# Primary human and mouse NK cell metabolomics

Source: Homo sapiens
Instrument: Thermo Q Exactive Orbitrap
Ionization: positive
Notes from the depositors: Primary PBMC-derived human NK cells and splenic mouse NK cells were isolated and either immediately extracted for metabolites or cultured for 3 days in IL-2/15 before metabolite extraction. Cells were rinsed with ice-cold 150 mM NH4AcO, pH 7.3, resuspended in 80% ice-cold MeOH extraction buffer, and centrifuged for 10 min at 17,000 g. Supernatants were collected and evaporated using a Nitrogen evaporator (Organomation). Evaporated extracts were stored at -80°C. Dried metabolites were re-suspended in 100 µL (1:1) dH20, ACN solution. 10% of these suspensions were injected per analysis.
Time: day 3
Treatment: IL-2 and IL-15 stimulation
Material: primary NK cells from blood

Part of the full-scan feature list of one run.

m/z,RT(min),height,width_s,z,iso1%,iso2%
216.159,26.83,4.6e3,56,-,-,-
251.200,26.83,4.5e3,30,-,-,-
208.934,26.89,4.6e3,99,-,-,-
112.119,26.94,6.3e3,89,-,-,-
212.111,26.94,6.1e3,83,-,-,-
308.196,26.94,4.7e3,53,-,-,-
87.056,26.94,3.6e3,23,-,-,-
113.118,27.00,6.7e3,76,-,-,-
153.066,27.00,4.2e3,33,-,-,-
186.185,27.00,4.1e3,53,-,-,-
255.069,27.00,4.0e3,33,-,-,-
413.012,27.05,4.2e3,40,-,-,-
181.086,27.05,3.8e3,43,-,-,-
203.052,27.05,3.5e3,43,-,-,-
83.086,27.11,5.4e3,33,-,-,-
71.085,27.11,3.9e3,30,-,-,-
394.188,27.11,3.7e3,46,-,-,-
223.169,27.11,3.6e3,30,-,-,-
141.113,27.16,1.3e4,20,-,-,-
318.938,27.16,6.3e3,13,-,-,-
132.065,27.16,4.2e3,27,-,-,-
203.106,27.16,4.2e3,33,-,-,-
382.876,27.16,4.0e3,53,-,-,-
197.117,27.22,4.0e3,23,-,-,-
324.325,27.22,3.7e3,30,-,-,-
95.086,27.27,8.0e4,13,-,-,-
112.100,27.27,4.3e3,50,-,-,-
96.064,27.27,3.8e3,30,-,-,-
198.209,27.27,3.7e3,43,-,-,-
103.087,27.27,3.5e3,30,-,-,-
280.263,27.33,3.7e3,40,-,-,-
131.162,27.38,6.4e4,43,-,-,-
112.125,27.38,4.8e3,90,-,-,-
316.187,27.38,4.4e3,46,-,-,-
331.283,27.38,4.1e3,33,-,-,-
152.070,27.49,4.0e3,30,-,-,-
278.247,27.49,3.8e3,40,-,-,-
113.109,27.55,1.5e4,56,-,-,-
141.113,27.55,1.1e4,20,-,-,-
130.153,27.60,7.6e3,20,-,-,-
169.097,27.60,4.7e3,30,-,-,-
97.040,27.60,3.2e3,33,-,-,-
88.113,27.66,3.6e3,30,-,-,-
95.086,27.71,7.7e4,33,-,-,-
130.164,27.77,6.4e3,33,-,-,-
278.083,27.77,4.8e3,99,-,-,-
